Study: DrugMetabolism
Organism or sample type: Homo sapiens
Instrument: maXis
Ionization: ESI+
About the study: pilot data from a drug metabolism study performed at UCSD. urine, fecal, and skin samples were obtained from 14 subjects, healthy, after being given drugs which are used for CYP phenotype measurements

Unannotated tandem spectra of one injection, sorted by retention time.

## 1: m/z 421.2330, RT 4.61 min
++++ (>70%): 421.2381. +++ (30-70%): 419.1792. ++ (10-30%): 82.9477, 155.0111, 341.2657, 131.0833, 348.8282, 365.2048, 339.1647. + (<10%): 252.9208, 364.2953, 167.0310, 204.9532, 321.1320.

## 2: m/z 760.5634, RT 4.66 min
++++ (>70%): 184.0706. ++ (10-30%): 185.0765. + (<10%): 758.5598, 740.6835, 663.0241, 664.7319, 186.0765, 365.1426, 621.6358, 286.0248, 560.2175, 466.9250, 393.1478, 124.9992.

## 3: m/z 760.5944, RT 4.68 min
++++ (>70%): 184.0712. +++ (30-70%): 760.5862. + (<10%): 496.3385, 661.0345, 455.9034, 90.9725, 186.1210, 611.3032, 680.9595, 619.4689, 319.2246, 662.9478, 724.6785.

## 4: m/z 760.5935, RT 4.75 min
++++ (>70%): 184.0722. ++ (10-30%): 185.0719. + (<10%): 758.5628, 186.0762, 210.0879, 223.0050, 252.2657, 720.2644, 604.0566, 254.8138, 337.1938, 405.2956, 204.9150, 756.6041.

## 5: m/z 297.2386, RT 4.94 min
++++ (>70%): 297.2405. + (<10%): 129.0923, 249.9111, 179.1408, 109.1024, 165.1615, 123.1144, 263.2394, 251.8951, 225.0848, 272.9695, 241.8866, 231.8924.

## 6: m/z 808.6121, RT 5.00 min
++++ (>70%): 184.0732. ++ (10-30%): 625.5292, 749.5057, 627.5341. + (<10%): 626.5175, 750.5041, 730.1281, 806.5472, 268.2729, 628.5344, 750.5355, 386.8098, 747.5003, 787.7820.

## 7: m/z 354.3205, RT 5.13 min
++++ (>70%): 331.3024. +++ (30-70%): 313.2901, 354.3244, 332.3068. ++ (10-30%): 295.2789, 99.0637, 147.0797, 349.3138, 97.0986, 133.0886. + (<10%): 102.0390, 131.0739, 89.0315, 85.1023.

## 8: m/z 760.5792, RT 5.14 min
++++ (>70%): 184.0713. +++ (30-70%): 760.5849. + (<10%): 758.5690, 185.0758.

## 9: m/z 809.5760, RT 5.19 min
++++ (>70%): 184.0718. +++ (30-70%): 809.5867. ++ (10-30%): 749.5118, 625.5166, 146.9792, 627.5363. + (<10%): 750.5270, 603.5388, 751.5364, 807.6910, 353.2672, 147.9836, 148.0528, 628.5255.

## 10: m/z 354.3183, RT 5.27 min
++++ (>70%): 331.3038. +++ (30-70%): 354.3181, 313.2891. ++ (10-30%): 113.0769, 332.3024, 349.3114, 99.0612, 129.0756, 131.0876, 83.0876, 77.0065, 331.6502, 228.2086, 165.0939.

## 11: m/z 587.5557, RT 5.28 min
++++ (>70%): 587.5500. ++ (10-30%): 169.0258, 545.3239. + (<10%): 506.3823, 298.9507, 414.8434, 188.0763, 423.2634, 475.1494, 422.2601, 421.1548, 447.2866, 201.0232, 301.0188.

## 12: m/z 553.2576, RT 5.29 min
++++ (>70%): 550.6259, 553.2578. ++ (10-30%): 551.6287, 551.3600, 516.7802, 503.3416, 466.8222, 476.2861, 479.2411. + (<10%): 399.7935, 256.8359, 392.2812, 450.7345, 506.9979.

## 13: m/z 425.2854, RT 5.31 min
++++ (>70%): 425.2878. + (<10%): 212.0875, 186.8833, 405.7981, 285.2245, 311.1149, 324.1513, 409.3465, 339.2335, 335.9272, 309.2974, 237.0992, 406.2092.

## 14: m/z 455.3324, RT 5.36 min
++++ (>70%): 455.3322. ++ (10-30%): 126.1380, 348.1001, 90.9780, 240.8553, 436.3198, 121.0121, 266.2529. + (<10%): 419.9521, 205.1033, 421.2697, 452.3910, 433.7531, 229.9218.

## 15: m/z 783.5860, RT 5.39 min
++++ (>70%): 184.0715. + (<10%): 185.0734.

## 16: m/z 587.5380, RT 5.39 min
++++ (>70%): 482.3233, 554.5267, 558.0223, 420.7487, 339.2581, 503.0560, 546.9799, 247.1721. +++ (30-70%): 320.8683, 531.2653, 243.0626, 299.1307, 339.1697, 585.4548.

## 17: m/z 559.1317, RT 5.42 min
++++ (>70%): 559.1371. + (<10%): 288.0721, 291.8741, 323.8481, 557.2996, 356.0714, 374.1051, 296.8643, 372.0924, 557.3917, 556.4037, 151.0597, 283.1246, 401.0298.

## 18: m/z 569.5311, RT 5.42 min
++++ (>70%): 569.5312. ++ (10-30%): 566.5790. + (<10%): 551.5292, 282.3005, 332.3201, 119.0434, 93.0728, 293.2695, 552.5372, 234.0059, 304.9850, 321.2092, 328.3449, 522.3560.

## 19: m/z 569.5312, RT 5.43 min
++++ (>70%): 569.5345. + (<10%): 311.2889, 551.5154, 113.0779, 256.2443, 282.2768, 500.2075, 566.5622, 313.2940, 144.0955, 310.3100, 405.0208, 553.5134, 200.9010.

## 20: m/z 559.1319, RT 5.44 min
++++ (>70%): 559.1324. ++ (10-30%): 301.2112, 223.0596, 302.2148. + (<10%): 557.3806, 474.1327, 357.0752, 153.9097, 271.9884, 281.1711, 226.0425, 256.2584, 353.3092, 401.1547.

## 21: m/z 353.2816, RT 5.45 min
++++ (>70%): 331.3009. ++ (10-30%): 313.2919, 295.2837, 324.3256, 145.0190, 75.0239, 131.0948, 198.0021, 129.0751. + (<10%): 184.9853, 326.8937, 245.2298, 331.4014, 305.8353.

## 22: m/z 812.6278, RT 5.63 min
++++ (>70%): 184.0726. +++ (30-70%): 812.6188. ++ (10-30%): 809.5911, 808.5811, 810.5988. + (<10%): 185.0736, 627.5358, 625.5168, 749.5139.

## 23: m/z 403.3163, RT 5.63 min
++++ (>70%): 403.3206. ++ (10-30%): 360.3246, 116.9784, 370.2674, 153.1670, 233.0074, 327.7986, 139.0001, 331.0180. + (<10%): 184.0723, 329.9875, 240.1495.

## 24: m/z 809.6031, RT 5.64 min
++++ (>70%): 184.0723. + (<10%): 625.5143, 146.9811, 749.5089, 627.5283, 750.5167, 185.0711, 626.5145, 806.5724.

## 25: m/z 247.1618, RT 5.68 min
++++ (>70%): 124.0852. ++ (10-30%): 148.0855, 125.0812. + (<10%): 185.1246, 203.1406, 80.9458, 189.1184, 115.1141, 165.1117, 247.1622, 212.8777.

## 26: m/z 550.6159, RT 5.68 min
++++ (>70%): 445.7522, 485.9007, 121.1011, 435.2307, 247.1734. +++ (30-70%): 293.1389, 331.3030, 381.2084, 547.3517, 381.2485, 161.0179, 489.6688, 387.2785, 524.7841.

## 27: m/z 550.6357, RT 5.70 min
++++ (>70%): 550.6303. + (<10%): 353.2516, 384.1827, 548.3694, 484.9038, 279.2697, 354.2956, 371.7901, 242.8450, 179.1073, 298.3395, 212.9531, 319.1851, 513.3430.

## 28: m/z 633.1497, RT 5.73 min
++++ (>70%): 633.1524. + (<10%): 357.0714, 356.0697, 373.0972, 372.1027, 631.1886, 356.0509, 374.0961, 282.0484, 225.0577, 171.9718, 208.0326, 281.0555, 447.1335.

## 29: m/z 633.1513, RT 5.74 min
++++ (>70%): 633.1509. + (<10%): 372.1206, 357.0703, 371.1028, 355.0677, 374.1123, 373.1004, 301.0542, 224.0618, 283.3258, 356.0702, 223.0589, 287.0008, 167.0374.

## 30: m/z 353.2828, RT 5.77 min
++++ (>70%): 353.2817. +++ (30-70%): 331.2992. ++ (10-30%): 79.0150, 113.0811, 299.2583, 313.2715, 77.0037, 84.0896, 261.2167, 173.1373, 80.9478, 83.0853. + (<10%): 131.0874, 295.2801.

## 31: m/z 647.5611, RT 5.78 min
++++ (>70%): 647.5593. + (<10%): 645.4321, 645.2789, 645.5972, 298.0815, 113.9973, 644.4293, 164.9106, 394.1724, 291.0895, 302.0005, 423.3000, 523.2363, 215.0168.

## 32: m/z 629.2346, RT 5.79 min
++++ (>70%): 331.1048. +++ (30-70%): 629.2317. ++ (10-30%): 343.1037. + (<10%): 211.0645, 627.3257, 598.4062, 241.0961, 344.0960, 317.2221, 332.1065, 355.3278, 622.1891, 121.0088, 225.0448.

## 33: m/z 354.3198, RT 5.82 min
++++ (>70%): 331.2997. +++ (30-70%): 354.3167, 313.2945, 349.3153, 117.0747. ++ (10-30%): 332.3082, 131.0917, 113.0771, 149.0983, 97.0991, 314.2943, 79.0216, 129.0749, 118.0820.

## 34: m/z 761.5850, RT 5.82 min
++++ (>70%): 184.0720. ++ (10-30%): 761.5923. + (<10%): 758.5681, 185.0759.

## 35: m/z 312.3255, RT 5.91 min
++++ (>70%): 312.3255. + (<10%): 80.9490, 154.8194, 253.2187, 84.9551, 286.8954, 179.0684, 102.0894, 206.9795.

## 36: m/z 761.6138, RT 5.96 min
++++ (>70%): 184.0716. + (<10%): 758.5627, 759.5756, 185.0761.

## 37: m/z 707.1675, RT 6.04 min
++++ (>70%): 707.1701. + (<10%): 357.0657, 405.8688, 452.8062, 371.0601, 431.0581, 373.1147, 267.9954, 326.2997, 374.0839, 107.9685, 352.7780, 543.2531, 705.4692.

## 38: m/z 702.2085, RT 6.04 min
++++ (>70%): 355.0678. +++ (30-70%): 371.0952, 429.0865, 445.1194, 184.0730, 223.0702, 299.0574. ++ (10-30%): 361.0301, 431.0944, 281.0526, 700.4230, 297.0844, 333.1975, 580.9864.

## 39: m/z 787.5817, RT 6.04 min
++++ (>70%): 184.0720. + (<10%): 185.0758.

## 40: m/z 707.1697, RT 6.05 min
++++ (>70%): 707.1703. + (<10%): 357.0703, 446.1147, 373.1008, 299.0819, 356.0640, 430.0931, 371.1024, 355.0756, 223.0611, 480.6754, 225.0599, 300.0601, 447.1151.

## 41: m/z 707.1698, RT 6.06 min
++++ (>70%): 707.1717. + (<10%): 357.0718, 371.0989, 446.1147, 447.1156, 297.0850, 376.0921, 401.2039, 663.4736, 373.0857, 431.0958, 201.9528, 276.8062, 445.1122.

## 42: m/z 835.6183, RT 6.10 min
++++ (>70%): 184.0700, 651.5317. +++ (30-70%): 775.5236, 835.6065, 146.9824, 652.5519, 776.5280, 575.5007. ++ (10-30%): 209.8995, 832.6537, 667.5325, 80.9476, 673.9601, 506.3596.

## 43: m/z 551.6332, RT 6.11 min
++++ (>70%): 551.6347. ++ (10-30%): 549.4600, 132.9856, 349.1178, 549.3056. + (<10%): 520.2863, 323.0692, 537.5192, 158.9610, 161.1307, 297.2848, 519.3318, 190.8988, 413.1514.

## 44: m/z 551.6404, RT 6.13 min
++++ (>70%): 549.4534, 139.0032, 355.1435. +++ (30-70%): 295.3111, 327.1676, 282.2737, 345.1613, 107.9601, 309.3235, 381.3283, 483.1915, 510.7424, 549.3793, 123.1124.

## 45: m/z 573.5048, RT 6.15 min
++++ (>70%): 573.5007. ++ (10-30%): 218.9230, 403.8747, 570.4390, 495.2589, 206.9019, 502.7546, 571.4120. + (<10%): 257.0260, 317.1894, 193.0557, 344.7516, 474.4483, 517.4532.

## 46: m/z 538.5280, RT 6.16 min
++++ (>70%): 282.2778. +++ (30-70%): 299.3035, 281.2924. ++ (10-30%): 283.2803. + (<10%): 300.3068, 519.5114.

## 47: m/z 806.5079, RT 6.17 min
++++ (>70%): 184.0709. +++ (30-70%): 625.5168. ++ (10-30%): 626.5217, 750.5106, 749.5071, 603.5356, 146.9849, 119.0869, 751.5105, 86.0967, 220.1771, 762.9849. + (<10%): 536.2501, 429.8263.

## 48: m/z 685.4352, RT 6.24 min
++++ (>70%): 685.4419. + (<10%): 545.1537, 207.0585, 321.0477, 360.0262, 190.9023, 457.7330, 457.2289, 589.7267, 369.2095, 619.5188, 656.4310, 384.7982, 278.7831.

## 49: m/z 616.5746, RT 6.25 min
++++ (>70%): 540.0037. +++ (30-70%): 329.9535, 477.9840, 342.7764, 393.9652, 338.9615, 415.9700, 162.0112, 227.9873, 602.0414, 80.9469, 162.9029, 544.2067, 193.0830.

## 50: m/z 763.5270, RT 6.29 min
++++ (>70%): 184.0699. +++ (30-70%): 760.5845. ++ (10-30%): 101.0703, 761.5893, 185.0770. + (<10%): 342.7740, 761.4938, 477.9447, 619.5435, 309.1555, 150.0614, 80.9469, 590.8538, 146.9790.

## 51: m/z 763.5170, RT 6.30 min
++++ (>70%): 184.0716. +++ (30-70%): 760.5860, 761.5864, 101.0693. + (<10%): 457.2131, 696.7782, 173.1528, 102.0724, 352.9363, 349.2178, 282.9760, 337.2817, 478.9743, 597.4244.

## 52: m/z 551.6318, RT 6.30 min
++++ (>70%): 551.6285. ++ (10-30%): 107.9665, 177.0449, 502.7724, 196.8599, 298.3454, 144.0000, 437.1870, 428.9137, 217.0617, 272.9744, 158.9659, 530.4623, 220.9305.

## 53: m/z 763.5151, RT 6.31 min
++++ (>70%): 184.0721. +++ (30-70%): 101.0713. ++ (10-30%): 760.5824, 761.5874, 185.0732. + (<10%): 170.2176, 100.1128, 438.7403, 648.5684, 492.0667, 709.8435, 197.0697, 363.8034, 503.4162.

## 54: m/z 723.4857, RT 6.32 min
++++ (>70%): 685.4388. +++ (30-70%): 686.4368. ++ (10-30%): 663.4511. + (<10%): 607.3929, 664.4598, 687.4478.

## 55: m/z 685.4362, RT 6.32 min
++++ (>70%): 685.4371. + (<10%): 683.5497.

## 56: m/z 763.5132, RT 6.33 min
++++ (>70%): 101.0694, 184.0710. +++ (30-70%): 760.5850, 761.5963. + (<10%): 499.7421, 185.0721, 648.5286, 600.0419, 146.9782, 470.7130, 242.8444, 495.2657, 647.6003, 102.0631.

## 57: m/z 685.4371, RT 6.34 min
++++ (>70%): 685.4382. + (<10%): 357.1522.

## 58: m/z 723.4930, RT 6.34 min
++++ (>70%): 685.4368. +++ (30-70%): 686.4370. ++ (10-30%): 663.4526. + (<10%): 687.4487, 664.4545, 607.3962, 551.3297, 495.2674, 439.1996.

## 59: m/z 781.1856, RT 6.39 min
++++ (>70%): 184.0726. +++ (30-70%): 781.1854. + (<10%): 430.0979, 124.0884, 125.0822, 431.0875, 602.0160, 771.7968, 285.0048, 272.9502, 489.8459, 745.3541, 419.7435, 476.4042.

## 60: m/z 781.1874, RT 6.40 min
++++ (>70%): 781.1909, 184.0727. + (<10%): 446.1203, 373.1020, 355.0744, 357.0735, 447.1202, 124.0882, 356.0635, 778.5387, 297.0837, 445.1172, 299.0625, 578.5375.
